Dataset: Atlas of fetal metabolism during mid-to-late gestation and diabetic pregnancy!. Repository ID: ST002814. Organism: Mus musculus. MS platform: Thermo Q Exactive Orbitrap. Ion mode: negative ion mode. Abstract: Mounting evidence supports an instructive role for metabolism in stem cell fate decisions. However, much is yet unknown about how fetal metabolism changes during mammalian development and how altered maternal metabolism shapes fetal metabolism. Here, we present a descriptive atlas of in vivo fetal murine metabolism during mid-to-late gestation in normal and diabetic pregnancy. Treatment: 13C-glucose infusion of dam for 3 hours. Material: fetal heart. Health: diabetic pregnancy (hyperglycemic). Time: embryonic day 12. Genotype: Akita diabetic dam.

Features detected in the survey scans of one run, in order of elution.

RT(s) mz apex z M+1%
531 295.080 3.5e4 - -
531 140.003 3.1e4 - -
531 488.057 2.7e4 - -
531 318.986 2.6e4 - -
531 140.021 2.6e4 - -
531 139.966 2.6e4 - -
531 167.009 2.5e4 - -
531 241.959 2.5e4 - -
531 622.067 2.4e4 - -
531 140.033 2.3e4 - -
531 164.034 2.1e4 - -
531 633.136 2.1e4 - -
531 249.014 1.9e4 - -
531 340.958 1.9e4 - -
531 138.979 1.5e4 - -
531 199.054 1.5e4 - -
534 229.011 1.9e5 1 19
534 180.003 8.8e4 - -
534 274.140 8.1e4 1 16
534 223.993 7.4e4 - -
534 324.994 6.9e4 - -
534 195.968 5.5e4 - -
534 179.990 4.4e4 - -
534 209.019 3.9e4 - -
534 246.072 3.9e4 - -
534 370.030 3.4e4 - -
534 514.099 3.4e4 - -
534 263.941 3.3e4 - -
534 232.021 3.2e4 - -
534 234.028 2.4e4 - -
534 655.118 1.8e4 - -
534 281.952 1.8e4 - -
534 487.995 1.8e4 - -
534 324.981 1.6e4 - -
534 308.082 1.4e4 - -
538 136.022 1.8e5 - -
538 322.043 1.5e5 - -
538 201.985 9.9e4 - -
538 217.988 6.4e4 - -
538 194.996 5.8e4 - -
538 346.975 3.6e4 - -
538 167.001 3.5e4 - -
538 235.961 3.4e4 - -
538 267.957 3.3e4 - -
538 329.054 3.2e4 - -
538 463.062 2.8e4 - -
538 373.080 2.8e4 - -
538 210.986 2.0e4 - -
538 295.966 1.9e4 - -
538 408.107 1.9e4 - -
538 219.983 1.9e4 - -
538 224.019 1.6e4 - -
541 400.040 7.1e4 1 30
541 242.051 5.4e4 - -
541 281.936 3.9e4 - -
541 183.030 3.3e4 - -
541 336.070 3.1e4 - -
541 260.124 3.0e4 - -
541 483.075 2.4e4 - -
541 184.989 2.2e4 - -
541 417.187 2.0e4 - -
541 264.072 1.8e4 - -
541 469.076 1.5e4 - -
541 188.092 1.5e4 - -
541 400.988 1.5e4 - -
541 351.036 1.4e4 - -
541 205.034 1.3e4 - -
541 77.013 1.3e4 - -
541 242.103 1.2e4 - -
541 135.065 1.0e4 - -
544 117.009 1.7e5 - -
544 387.116 1.7e5 1 11
544 342.056 1.4e5 - -
544 132.996 1.0e5 - -
544 182.995 8.7e4 - -
544 364.065 4.9e4 - -
544 349.160 4.8e4 - -
544 422.022 4.3e4 1 28
544 364.038 4.2e4 - -
544 185.075 4.1e4 - -
544 222.061 3.8e4 - -
544 283.029 3.5e4 - -
544 132.991 3.1e4 - -
544 334.125 3.0e4 - -
544 610.164 2.5e4 - -
544 261.037 2.4e4 - -
544 215.032 2.3e4 - -
544 503.160 2.3e4 - -
544 245.102 2.3e4 - -
544 259.970 2.3e4 - -
544 406.060 2.2e4 - -
544 182.065 2.1e4 - -
544 403.050 1.5e4 - -
544 331.071 1.0e4 - -
544 240.143 9.3e3 - -
548 140.916 1.7e5 - -
548 359.118 1.1e5 - -
548 163.023 1.1e5 - -
548 133.008 1.1e5 - -
548 201.037 9.4e4 - -
548 133.032 8.1e4 - -
548 263.036 7.7e4 - -
548 132.972 5.4e4 - -
548 467.033 4.9e4 - -
548 133.023 4.5e4 - -
548 235.013 3.7e4 - -
548 560.138 3.6e4 - -
548 133.003 3.5e4 - -
548 241.030 3.3e4 - -
548 133.020 3.3e4 - -
548 219.035 2.8e4 - -
548 245.027 2.7e4 - -
548 608.053 2.6e4 - -
548 228.048 2.6e4 - -
548 313.034 2.4e4 - -
548 184.951 2.4e4 - -
548 133.026 2.4e4 - -
548 219.047 2.1e4 - -
548 72.992 2.0e4 - -
548 629.133 1.9e4 - -
548 299.014 1.8e4 - -
548 72.016 1.8e4 - -
548 165.010 1.8e4 - -
548 133.975 1.8e4 - -
548 176.043 1.3e4 - -
548 154.013 1.1e4 - -
551 71.012 9.9e4 - -
551 122.905 7.3e4 - -
551 118.012 6.6e4 - -
551 137.023 4.8e4 - -
551 236.987 3.6e4 - -
551 192.050 2.3e4 - -
551 205.024 2.3e4 - -
551 470.109 2.3e4 - -
551 285.020 1.6e4 - -
551 141.018 1.3e4 - -
551 129.999 1.2e4 - -
551 166.060 1.0e4 - -
554 264.039 5.7e4 - -
554 198.003 5.0e4 - -
554 134.032 3.5e4 - -
554 308.098 3.1e4 - -
554 190.971 2.4e4 - -
554 229.071 2.2e4 - -
554 211.032 2.2e4 - -
554 166.065 1.8e4 - -
554 194.988 1.8e4 - -
554 212.953 1.4e4 - -
554 100.021 1.3e4 - -
558 292.042 2.0e5 - -
558 290.036 1.8e5 - -
558 293.046 1.5e5 - -
558 291.039 1.4e5 - -
558 168.989 8.9e4 - -
558 294.049 5.4e4 - -
558 146.008 4.8e4 - -
558 414.097 4.1e4 - -
558 296.055 3.4e4 - -
558 295.052 2.7e4 - -
558 135.009 2.1e4 - -
558 276.970 1.9e4 - -
558 137.980 1.8e4 - -
558 162.018 1.8e4 - -
558 311.014 1.4e4 - -
558 226.953 1.2e4 - -
558 264.058 1.2e4 - -
562 183.028 4.6e4 - -
562 171.999 3.4e4 - -
562 406.091 2.9e4 - -
562 535.036 2.4e4 - -
562 370.014 1.5e4 - -
565 258.977 1.1e5 - -
565 289.115 8.6e4 1 30
565 182.938 5.1e4 - -
565 135.046 4.4e4 - -
565 128.984 4.0e4 - -
565 283.023 2.7e4 - -
565 250.978 2.5e4 - -
565 135.024 2.5e4 - -
565 336.000 2.4e4 - -
565 207.046 2.2e4 - -
565 135.013 2.2e4 - -
565 207.003 2.0e4 - -
565 418.102 1.8e4 - -
565 326.973 1.7e4 - -
565 134.987 1.4e4 - -
565 268.989 9.8e3 - -
565 85.003 8.4e3 - -
568 404.013 1.7e5 - -
568 228.996 1.5e5 1 10
568 570.062 1.2e5 - -
568 152.985 1.1e5 - -
568 587.028 9.9e4 1 49
568 282.020 8.4e4 2 40
568 307.150 6.5e4 1 29
568 593.048 4.1e4 - -
568 590.038 4.0e4 1 45
568 415.035 3.9e4 - -
568 589.035 3.7e4 - -
568 157.010 3.6e4 - -
568 285.030 3.3e4 - -
568 335.157 2.9e4 - -
568 283.525 2.8e4 2 48
568 574.075 2.4e4 - -
568 313.171 2.4e4 - -
568 184.000 2.3e4 - -
568 772.217 2.2e4 - -
568 252.018 1.4e4 - -
568 97.491 1.2e4 - -
568 157.060 1.1e4 - -
568 284.953 1.1e4 - -
571 152.001 1.8e5 - -
571 217.973 7.2e4 - -
571 139.013 6.6e4 - -
571 178.902 6.0e4 - -
571 425.080 5.8e4 - -
571 183.003 3.6e4 - -
571 665.213 3.4e4 - -
571 176.019 3.3e4 - -
571 609.010 2.5e4 - -
571 104.034 1.9e4 - -
571 407.079 1.9e4 - -
571 440.083 1.7e4 - -
571 126.002 1.5e4 - -
571 341.176 1.5e4 - -
571 239.955 1.4e4 - -
571 265.071 1.4e4 - -
571 206.988 1.3e4 - -
571 95.024 1.1e4 - -
575 536.067 1.1e5 1 17
575 319.043 6.1e4 - -
575 197.019 2.2e4 - -
575 241.011 1.8e4 - -
575 257.966 1.7e4 - -
575 72.008 9.1e3 - -
575 126.055 8.0e3 - -
578 362.050 1.7e5 1 17
578 176.038 1.5e5 - -
578 132.029 1.3e5 - -
578 133.032 4.9e4 - -
578 189.039 3.9e4 - -
578 181.024 2.7e4 - -
578 384.032 2.0e4 - -
578 182.998 1.4e4 - -
578 365.060 1.3e4 - -
578 138.029 1.3e4 - -
582 177.042 7.9e4 - -
582 402.994 4.0e4 - -
582 467.043 3.5e4 - -
582 182.930 3.4e4 - -
582 178.045 3.1e4 - -
582 231.086 3.0e4 - -
582 544.042 1.9e4 - -
582 400.040 1.5e4 - -
582 473.119 1.4e4 - -
582 422.022 1.2e4 - -
585 198.987 1.5e5 - -
585 505.987 1.2e5 1 13
585 160.961 1.2e5 1 11
585 317.098 1.0e5 - -
585 296.007 9.9e4 1 9
585 281.004 7.1e4 1 21
585 519.050 6.2e4 1 54
585 356.998 5.8e4 1 30
585 212.954 5.6e4 1 15
585 154.997 5.4e4 - -
585 162.967 5.0e4 - -
585 220.982 5.0e4 - -
585 525.071 4.4e4 - -
585 470.109 4.2e4 1 36
585 521.057 3.5e4 - -
585 522.060 3.3e4 - -
585 378.980 3.2e4 - -
585 541.033 2.7e4 - -
585 236.947 2.6e4 - -
585 220.970 2.4e4 - -
585 547.053 2.3e4 - -
585 287.024 2.2e4 - -
585 215.964 2.2e4 - -
585 225.014 2.2e4 - -
585 263.475 2.2e4 - -
585 221.986 1.9e4 - -
585 492.092 1.9e4 - -
585 138.979 1.9e4 - -
585 224.996 1.7e4 - -
585 363.019 1.7e4 - -
585 336.999 1.7e4 - -
585 155.008 1.7e4 - -
585 197.008 1.6e4 - -
585 393.108 1.5e4 - -
585 476.129 1.5e4 - -
585 284.014 1.5e4 - -
585 267.046 1.4e4 - -
585 200.002 1.3e4 - -
585 249.015 1.0e4 - -
585 115.050 8.3e3 - -
589 208.024 7.1e4 - -
589 527.954 4.4e4 1 25
589 215.055 3.4e4 - -
589 179.009 2.4e4 - -
589 235.024 2.4e4 - -
589 194.905 2.3e4 - -
589 136.014 1.8e4 - -
589 742.067 1.7e4 - -
589 165.029 1.7e4 - -
589 184.990 1.6e4 - -
589 176.935 1.3e4 - -
589 400.962 1.0e4 - -
589 243.087 9.6e3 - -
589 112.003 8.0e3 - -
592 349.053 3.7e4 - -
592 274.140 3.7e4 - -
592 302.146 1.8e4 - -
592 174.946 1.7e4 - -
592 206.009 9.6e3 - -
592 180.065 8.9e3 - -
592 361.149 8.3e3 - -
592 386.181 8.0e3 - -
596 241.059 6.6e4 - -
596 224.019 2.3e4 - -
596 136.948 1.3e4 - -
596 171.959 1.2e4 - -
596 305.994 1.2e4 - -
596 165.942 1.0e4 - -
596 330.039 9.8e3 - -
596 216.927 9.4e3 - -
596 233.102 7.0e3 - -
599 288.083 1.5e5 1 12
599 188.938 9.0e4 - -
599 285.072 7.3e4 - -
599 172.957 7.0e4 - -
599 116.927 6.0e4 - -
599 325.064 5.8e4 - -
599 222.914 5.0e4 - -
599 158.943 4.6e4 - -
599 228.931 4.5e4 - -
599 206.949 3.6e4 - -
599 224.915 3.6e4 - -
599 151.037 3.2e4 - -
599 312.010 3.2e4 - -
599 290.029 3.2e4 - -
599 204.912 3.1e4 - -
599 272.018 2.9e4 - -
599 347.046 2.4e4 - -
599 180.957 2.4e4 - -
599 401.059 1.7e4 - -
599 244.905 1.7e4 - -
599 643.115 1.6e4 - -
599 176.941 1.6e4 - -
599 310.065 1.6e4 - -
599 307.995 1.5e4 - -
599 130.031 1.3e4 - -
599 294.903 1.2e4 - -
599 166.045 1.1e4 - -
599 167.943 1.0e4 - -
603 146.044 1.4e5 1 7
603 338.065 1.3e5 - -
603 190.035 1.2e5 - -
603 182.008 6.4e4 - -
603 326.980 4.2e4 - -
603 154.974 2.7e4 - -
603 192.918 2.0e4 - -
603 246.929 1.7e4 - -
603 194.945 1.3e4 - -
603 154.013 1.3e4 - -
603 264.908 1.2e4 - -
603 258.891 9.3e3 - -
603 166.060 9.0e3 - -
603 355.097 8.8e3 - -
606 217.071 5.6e4 - -
606 223.024 4.4e4 - -
606 211.995 4.3e4 - -
606 311.049 3.2e4 - -
606 168.980 2.4e4 - -
606 142.980 1.4e4 - -
606 124.039 8.8e3 - -
606 331.071 8.7e3 - -
606 215.092 8.3e3 - -
610 655.108 1.6e5 1 29
610 271.057 1.6e5 - -
610 236.023 1.3e5 - -
610 118.997 4.8e4 - -
610 677.090 4.4e4 - -
610 671.074 3.6e4 - -
610 844.212 3.0e4 - -
610 641.107 2.7e4 - -
610 251.055 2.1e4 - -
610 144.029 2.1e4 - -
610 644.115 2.0e4 - -
610 149.008 1.9e4 - -
610 682.110 1.8e4 - -
610 155.070 1.1e4 - -
610 173.117 1.1e4 - -
610 333.029 1.0e4 - -
610 76.011 8.7e3 - -
613 165.039 1.7e5 - -
613 649.093 7.4e4 1 33
613 731.097 6.6e4 - -
613 822.231 6.5e4 1 34
613 306.066 5.6e4 2 30
